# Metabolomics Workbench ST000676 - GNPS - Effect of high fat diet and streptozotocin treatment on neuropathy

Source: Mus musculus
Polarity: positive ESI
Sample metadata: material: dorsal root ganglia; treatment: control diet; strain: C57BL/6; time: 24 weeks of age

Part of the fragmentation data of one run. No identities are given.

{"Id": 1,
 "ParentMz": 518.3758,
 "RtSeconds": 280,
 "peaks": {"518.3762": 100,"473.3195": 98,"361.1922": 53,"417.2555": 39,"305.1302": 12}}

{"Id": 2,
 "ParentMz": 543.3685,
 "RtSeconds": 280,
 "peaks": {"543.3699": 100,"71.0617": 20,"508.3306": 14,"526.3596": 5,"525.4694": 4,"224.9976": 2,"456.4436": 2,"59.0643": 1,"508.4280": 1}}

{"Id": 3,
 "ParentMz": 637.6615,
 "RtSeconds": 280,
 "peaks": {"326.3409": 100,"621.3104": 31,"637.6619": 20,"620.4891": 7,"312.3259": 6,"565.2422": 5}}

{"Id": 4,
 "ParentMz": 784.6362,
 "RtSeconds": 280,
 "peaks": {"473.3198": 100,"784.6351": 65,"417.2561": 29,"361.1931": 18}}

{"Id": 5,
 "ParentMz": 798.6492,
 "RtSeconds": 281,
 "peaks": {"798.6521": 100,"326.3426": 52,"391.2859": 45,"473.3185": 20,"326.3790": 20,"149.0237": 12,"417.2583": 11,"780.5358": 10,"780.5711": 5,"279.1612": 5,"361.1942": 5,"184.0703": 5,"326.2812": 4,"781.6099": 3,"167.0288": 3}}

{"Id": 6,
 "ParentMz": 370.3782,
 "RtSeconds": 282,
 "peaks": {"370.3804": 100,"59.0630": 53,"312.3268": 20,"352.3879": 13,"282.3119": 8,"352.3499": 5,"335.3375": 4,"310.3176": 4,"353.3348": 3,"88.1110": 2}}

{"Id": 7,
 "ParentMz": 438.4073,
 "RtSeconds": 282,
 "peaks": {"438.4119": 100,"397.2985": 30,"420.4217": 14,"59.0627": 13,"421.3380": 10,"421.3699": 10,"403.3759": 8,"348.3304": 7,"149.0205": 7,"377.1223": 5,"150.0221": 5,"173.0430": 5,"285.1768": 5,"392.3709": 4,"378.3351": 4,"88.1161": 4,"378.1193": 4,"421.3203": 3,"380.3433": 3,"378.1287": 3,"352.3472": 3,"155.0322": 3}}

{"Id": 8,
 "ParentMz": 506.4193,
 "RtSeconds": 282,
 "peaks": {"489.3134": 100,"377.1885": 51,"506.4191": 43,"433.2487": 33,"88.1133": 23,"321.1250": 17,"265.0590": 9}}

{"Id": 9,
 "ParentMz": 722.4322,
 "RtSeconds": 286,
 "peaks": {"722.4394": 100,"621.3068": 10,"102.1287": 9,"549.4041": 3,"607.5535": 2,"291.2360": 2,"184.0761": 2,"549.3818": 2,"509.1873": 1,"704.6187": 1,"101.1054": 1,"265.1654": 1,"705.4562": 1,"705.5649": 1,"317.2531": 1,"301.1446": 1,"444.3081": 1,"330.2848": 1,"175.1078": 1,"661.4651": 1,"284.3349": 1,"635.5013": 1}}

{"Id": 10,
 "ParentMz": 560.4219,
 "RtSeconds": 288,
 "peaks": {"560.4189": 100,"502.4236": 27,"88.1127": 16,"484.4176": 4,"338.3391": 4,"282.3175": 1,"442.3860": 1,"456.3828": 1}}

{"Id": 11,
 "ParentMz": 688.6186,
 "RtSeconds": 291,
 "peaks": {"298.3463": 100,"298.3123": 92,"270.3163": 63,"688.6274": 27,"391.2823": 21,"279.1643": 13,"393.2903": 11,"149.0206": 9,"297.3281": 9,"503.3175": 8,"392.2979": 8,"393.3170": 6,"206.0860": 5,"410.4430": 5,"149.0335": 4}}

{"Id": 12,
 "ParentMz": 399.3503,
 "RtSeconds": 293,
 "peaks": {"343.3394": 100,"339.3444": 34,"255.1933": 26,"283.3189": 22,"298.3086": 21,"88.1137": 19,"382.3849": 18,"340.3409": 17,"338.9870": 15,"59.0635": 15,"354.3638": 14,"102.1299": 13,"175.0148": 13,"339.3624": 12,"382.3668": 12,"299.1899": 10,"342.3257": 9,"367.3649": 8,"74.0971": 8,"381.3473": 7,"338.9662": 7,"338.3428": 7}}

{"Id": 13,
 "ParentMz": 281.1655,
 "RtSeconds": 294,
 "peaks": {"151.0288": 100,"150.0262": 81,"149.0231": 59,"281.1659": 22,"207.0931": 16,"206.0951": 7,"205.0861": 5}}

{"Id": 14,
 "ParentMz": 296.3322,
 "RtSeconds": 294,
 "peaks": {"149.0229": 100,"296.3308": 27,"279.1583": 19,"205.0849": 19}}

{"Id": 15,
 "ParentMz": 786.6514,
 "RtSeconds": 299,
 "peaks": {"786.6530": 100,"487.3341": 46,"300.3262": 35,"431.2718": 19,"375.2098": 11}}

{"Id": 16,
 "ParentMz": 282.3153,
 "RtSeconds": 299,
 "peaks": {"282.3176": 100,"150.0267": 16,"151.0280": 15,"152.0316": 12,"208.0973": 7,"180.9805": 6,"149.0304": 3,"240.1358": 3,"149.0198": 3,"122.0302": 2,"219.0788": 2,"206.0866": 2,"134.0907": 1,"84.0830": 1,"69.0709": 1,"162.0004": 1,"58.0665": 1,"265.1193": 1,"240.1948": 1,"121.0250": 1,"197.1532": 1,"123.0403": 1}}

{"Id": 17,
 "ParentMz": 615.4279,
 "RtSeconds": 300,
 "peaks": {"615.4340": 100,"129.1023": 43,"598.4431": 15,"87.0570": 11,"300.3172": 8,"59.0642": 4,"555.1512": 4,"133.1021": 4,"509.3177": 4,"283.9958": 3}}

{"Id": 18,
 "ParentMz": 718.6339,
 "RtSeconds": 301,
 "peaks": {"300.3248": 100,"718.6337": 50,"184.0722": 38,"603.5265": 8,"185.0735": 6,"700.5361": 6,"419.3239": 6,"577.5079": 4}}

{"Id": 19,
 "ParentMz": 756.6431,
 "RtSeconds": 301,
 "peaks": {"270.3152": 100,"756.6339": 63,"366.4000": 32,"366.4238": 10,"615.4723": 8,"284.3345": 6,"413.2606": 6,"738.5187": 5,"366.3625": 5,"571.3627": 4}}

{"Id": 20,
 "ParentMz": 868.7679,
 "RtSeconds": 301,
 "peaks": {"382.4416": 100,"868.7670": 70,"366.4090": 8}}

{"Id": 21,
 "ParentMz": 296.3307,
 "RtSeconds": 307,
 "peaks": {"149.0233": 100,"296.3318": 41,"279.1608": 17,"205.0866": 17}}

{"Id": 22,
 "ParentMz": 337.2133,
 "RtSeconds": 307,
 "peaks": {"59.0625": 100,"337.2140": 61,"319.3405": 6,"279.0999": 4}}

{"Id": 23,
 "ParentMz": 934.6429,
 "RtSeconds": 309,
 "peaks": {"934.6395": 100,"749.4302": 20,"693.3613": 13,"527.3004": 11,"731.4218": 9,"805.4857": 8,"471.2412": 7,"637.2924": 7,"415.1735": 6,"581.2460": 4,"583.3655": 4,"619.2858": 3,"563.2197": 3,"675.3389": 3,"639.4189": 2,"675.3627": 2,"637.3267": 2,"861.5363": 2,"581.2230": 1,"787.4746": 1,"899.6171": 1,"787.5227": 1}}

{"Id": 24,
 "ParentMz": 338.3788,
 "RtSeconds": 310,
 "peaks": {"338.3785": 100,"59.0632": 29,"321.3101": 11,"256.2666": 5,"60.0677": 5,"296.3341": 4,"60.0823": 4,"280.0920": 4,"57.0738": 3,"69.0721": 3,"303.2985": 3,"149.0213": 2,"321.2845": 2,"303.3139": 2,"97.1055": 2,"83.0886": 2,"121.1000": 2,"279.1565": 2,"320.3404": 2,"268.2665": 1,"55.0571": 1,"81.0751": 1}}

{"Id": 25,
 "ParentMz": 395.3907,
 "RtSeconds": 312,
 "peaks": {"377.1192": 100,"377.3537": 75,"110.0621": 63,"313.3340": 61,"377.3781": 50,"325.3602": 46,"57.0729": 32,"151.0221": 32,"59.0674": 26,"97.1046": 25,"377.3940": 17,"359.3736": 16,"350.3603": 16,"337.1457": 16}}

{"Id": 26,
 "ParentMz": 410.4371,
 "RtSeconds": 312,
 "peaks": {"322.3101": 100,"392.4229": 63,"393.3828": 53,"339.3394": 16,"392.3815": 7,"336.3344": 7,"149.0219": 7,"132.1381": 7,"72.0839": 5,"59.0618": 5,"393.2886": 5,"151.0269": 4}}

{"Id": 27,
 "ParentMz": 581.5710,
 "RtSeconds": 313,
 "peaks": {"523.5110": 100,"564.4249": 97,"581.5625": 73,"523.5331": 62,"536.4214": 60,"302.1429": 43,"546.5151": 38,"461.2892": 35,"506.5100": 29,"303.1374": 27,"59.0613": 20,"301.1349": 19,"303.1495": 18,"266.1348": 16,"536.4731": 11,"523.4794": 11,"301.1473": 10,"100.0443": 7,"505.5181": 7,"184.0775": 7,"368.3917": 6,"72.0424": 5}}

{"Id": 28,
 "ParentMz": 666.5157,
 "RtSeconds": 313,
 "peaks": {"608.4648": 100,"666.5217": 46,"312.3299": 9,"313.3312": 7,"184.0760": 6,"551.5106": 5,"369.3866": 5}}

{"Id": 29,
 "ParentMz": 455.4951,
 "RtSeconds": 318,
 "peaks": {"368.3896": 100,"414.2696": 59,"455.5005": 39,"88.1120": 26,"284.2967": 9,"437.4070": 7}}

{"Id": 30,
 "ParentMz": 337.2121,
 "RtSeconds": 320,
 "peaks": {"59.0629": 100,"337.2133": 80,"279.0970": 8}}

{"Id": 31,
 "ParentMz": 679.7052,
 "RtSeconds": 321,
 "peaks": {"340.3584": 100,"679.7107": 32,"312.3628": 7,"184.0726": 5}}

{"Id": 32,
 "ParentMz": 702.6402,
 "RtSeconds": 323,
 "peaks": {"312.3618": 100,"184.0720": 12}}

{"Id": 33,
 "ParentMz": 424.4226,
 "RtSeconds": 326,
 "peaks": {"424.4220": 100,"59.0630": 22,"407.3872": 18,"366.3737": 17,"406.4155": 15,"322.3185": 15,"407.3380": 9,"407.4092": 9,"282.3179": 9,"364.3984": 9,"364.3661": 7,"365.3591": 6,"189.1846": 5,"239.1513": 5,"406.4070": 5,"354.3670": 4,"127.1075": 4,"312.3740": 4,"284.2949": 4,"407.3636": 3,"406.3615": 3,"406.3899": 3}}

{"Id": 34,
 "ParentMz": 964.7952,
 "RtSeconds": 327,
 "peaks": {"964.7984": 100,"312.3631": 56,"607.4103": 4,"947.5733": 3}}

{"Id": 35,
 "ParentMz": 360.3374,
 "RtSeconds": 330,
 "peaks": {"284.3223": 100,"283.3191": 32,"282.3132": 31,"163.0736": 25,"58.0680": 11,"301.1434": 7,"105.0354": 6,"59.0724": 4}}

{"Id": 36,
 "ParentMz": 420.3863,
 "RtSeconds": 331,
 "peaks": {"420.3812": 100,"282.3153": 33,"149.0248": 15,"385.3539": 12,"325.0390": 9,"360.3860": 8,"403.1414": 7,"402.3644": 3,"313.0063": 3,"313.0258": 3,"298.3081": 2,"247.2406": 2,"403.2251": 2,"403.3773": 2,"403.4291": 2,"402.3874": 2,"355.0821": 2,"355.1034": 2,"185.0802": 2,"171.1390": 2,"150.0224": 2,"249.1630": 2}}

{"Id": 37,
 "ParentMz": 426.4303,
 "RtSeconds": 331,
 "peaks": {"59.0632": 100,"368.3564": 67,"408.4141": 62,"409.4071": 62,"282.3162": 40,"342.3391": 18,"111.0835": 17,"408.4335": 15,"340.3599": 14,"409.3574": 13,"391.3617": 12,"368.4123": 9,"366.3567": 8,"282.2259": 7,"326.3490": 7,"354.3745": 6,"326.3274": 6,"298.3179": 5,"368.3902": 5,"370.3279": 4,"350.3723": 4,"85.1047": 4}}

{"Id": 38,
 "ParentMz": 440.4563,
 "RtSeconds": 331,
 "peaks": {"440.4537": 100,"382.4078": 36,"422.4360": 28,"59.0633": 14,"354.3695": 8,"423.4150": 6,"240.2346": 2,"270.2799": 2,"422.4025": 2,"88.1138": 2,"340.3403": 2,"198.9940": 2,"282.3124": 2,"423.3428": 2}}

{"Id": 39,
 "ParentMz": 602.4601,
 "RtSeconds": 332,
 "peaks": {"455.3363": 100,"455.3708": 11,"354.3691": 10,"585.4295": 7,"324.3522": 6,"567.4517": 6,"544.5087": 5,"585.3510": 4}}

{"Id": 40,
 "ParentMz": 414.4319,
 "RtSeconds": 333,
 "peaks": {"355.3759": 100,"414.4320": 99,"354.3741": 76,"59.0628": 24,"302.1502": 12,"301.1446": 11,"396.4343": 10,"60.0668": 8,"88.1135": 5,"310.3396": 5}}

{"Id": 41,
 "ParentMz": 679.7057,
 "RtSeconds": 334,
 "peaks": {"354.3734": 100,"326.3774": 23}}

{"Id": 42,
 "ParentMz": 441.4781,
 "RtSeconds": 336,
 "peaks": {"88.1136": 100,"441.4766": 82,"354.3744": 26,"424.3807": 24,"383.4070": 7,"340.3593": 6}}

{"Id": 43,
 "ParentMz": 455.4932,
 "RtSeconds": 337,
 "peaks": {"354.3729": 100,"102.1289": 43,"414.2686": 41,"382.4054": 10,"88.1140": 9,"325.3654": 6,"413.2697": 5,"283.2834": 5}}

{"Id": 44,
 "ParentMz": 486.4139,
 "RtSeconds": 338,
 "peaks": {"486.4202": 100,"469.3900": 92,"353.3042": 34,"253.2889": 33,"199.0961": 14,"71.0872": 7,"57.0724": 5,"85.1022": 5,"169.1929": 4}}

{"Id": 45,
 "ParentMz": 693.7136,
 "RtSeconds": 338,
 "peaks": {"354.3757": 100,"550.4931": 86,"184.0732": 80,"676.5225": 31,"282.2764": 26,"185.0755": 17,"382.4062": 16,"368.3833": 15,"578.5167": 11,"312.3618": 11,"414.2713": 7,"549.4937": 7,"340.3892": 7,"326.3396": 6,"578.5400": 5,"368.3524": 5,"415.2830": 5,"415.2624": 4}}

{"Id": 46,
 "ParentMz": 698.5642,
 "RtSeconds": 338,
 "peaks": {"680.5350": 100,"518.4985": 82,"262.2504": 63,"680.5654": 52,"681.4532": 39,"536.5572": 24,"417.2441": 20,"500.4733": 20,"88.1136": 15,"625.3713": 14,"569.3135": 14,"653.4301": 12,"572.4800": 12,"647.4206": 10,"518.4714": 9,"681.4192": 9,"681.4302": 9,"417.2268": 8,"600.5327": 8,"264.2633": 8,"500.4983": 8,"354.3738": 8}}

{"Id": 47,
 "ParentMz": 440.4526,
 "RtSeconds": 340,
 "peaks": {"296.3312": 100,"440.4530": 73,"382.4045": 24,"125.0969": 16,"422.4308": 8,"422.3935": 8,"59.0627": 7,"282.3121": 5,"423.4248": 4,"354.3832": 4}}

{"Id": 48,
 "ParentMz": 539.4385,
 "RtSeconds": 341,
 "peaks": {"539.4453": 100,"59.0624": 30,"522.4889": 22,"261.1184": 12,"522.4191": 12,"452.4576": 9,"88.1106": 8,"521.5336": 8,"149.1008": 7,"522.5221": 6,"521.5104": 6,"252.1160": 5,"504.4537": 4,"479.2726": 4,"208.1340": 2,"481.4458": 2,"480.4429": 2}}

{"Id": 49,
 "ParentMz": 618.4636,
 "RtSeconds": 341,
 "peaks": {"618.4655": 100,"88.1132": 18,"562.4001": 10,"340.3930": 1}}

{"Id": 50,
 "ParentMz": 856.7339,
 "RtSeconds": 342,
 "peaks": {"579.5251": 100,"184.0731": 86,"578.5233": 34,"839.5652": 22,"185.0772": 22,"577.5206": 21,"326.3431": 16,"326.3735": 7,"186.0774": 7,"853.8431": 6,"769.4674": 6,"531.4175": 5,"800.6410": 5,"800.6677": 4}}

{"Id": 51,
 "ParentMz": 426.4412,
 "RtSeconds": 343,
 "peaks": {"370.3689": 100,"282.3153": 40,"59.0628": 39,"409.4084": 26,"366.3738": 17,"409.3897": 12,"368.3960": 11,"408.4157": 10,"326.3429": 9,"352.3626": 7,"296.3285": 7,"324.3529": 7,"308.3362": 6,"310.3420": 6,"391.3915": 5,"368.3785": 5,"298.3368": 4}}

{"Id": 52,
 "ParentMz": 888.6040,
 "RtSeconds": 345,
 "peaks": {"830.5672": 100,"888.6121": 33,"611.5391": 31,"871.5710": 12,"184.0733": 8}}

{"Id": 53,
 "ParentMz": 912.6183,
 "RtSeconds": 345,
 "peaks": {"727.5643": 100,"652.5348": 85,"854.5695": 49,"651.5330": 9}}

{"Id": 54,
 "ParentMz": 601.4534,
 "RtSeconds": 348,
 "peaks": {"471.3974": 100,"583.4530": 40,"394.3689": 24,"601.4450": 15,"475.3033": 10,"419.2277": 5,"584.4875": 4,"149.0765": 4,"363.1681": 4}}

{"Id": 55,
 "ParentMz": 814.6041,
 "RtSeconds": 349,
 "peaks": {"756.5515": 100,"673.5123": 22,"629.5374": 17,"184.0731": 15,"672.5045": 5,"628.5391": 4}}

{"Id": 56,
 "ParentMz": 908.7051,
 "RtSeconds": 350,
 "peaks": {"908.7060": 100,"298.3478": 92,"629.5425": 13,"631.5501": 11,"630.5492": 6,"891.5773": 5,"848.4612": 5}}

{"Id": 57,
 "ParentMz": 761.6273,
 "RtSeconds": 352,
 "peaks": {"703.5750": 100,"184.0736": 25}}

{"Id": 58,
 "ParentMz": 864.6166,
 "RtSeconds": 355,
 "peaks": {"806.5683": 100,"679.5554": 33,"184.0727": 9,"604.5374": 5,"678.5566": 4}}

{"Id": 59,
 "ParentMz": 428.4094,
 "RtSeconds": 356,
 "peaks": {"428.4060": 100,"410.3952": 23,"282.3158": 13,"411.4098": 10,"71.0503": 9,"368.3565": 8,"113.0962": 7,"393.4059": 5,"375.3830": 4,"298.3117": 3,"185.1102": 2,"340.3693": 1,"327.3462": 1,"300.3157": 1,"351.3766": 1}}

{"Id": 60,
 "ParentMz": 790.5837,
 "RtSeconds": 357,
 "peaks": {"605.5408": 100,"604.5385": 27,"603.5347": 19,"369.3520": 10,"649.5103": 8,"404.3891": 4}}

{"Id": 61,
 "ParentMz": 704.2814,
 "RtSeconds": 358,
 "peaks": {"184.0728": 100,"185.0758": 22,"686.5648": 6}}

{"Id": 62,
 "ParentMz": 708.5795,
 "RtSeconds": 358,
 "peaks": {"184.0727": 100,"185.0758": 51,"186.0773": 26,"706.2793": 7,"124.9998": 4}}

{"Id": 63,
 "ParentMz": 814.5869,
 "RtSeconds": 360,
 "peaks": {"629.5428": 100,"673.5178": 21,"628.5373": 17,"627.5344": 11,"756.5509": 5,"342.3080": 4}}
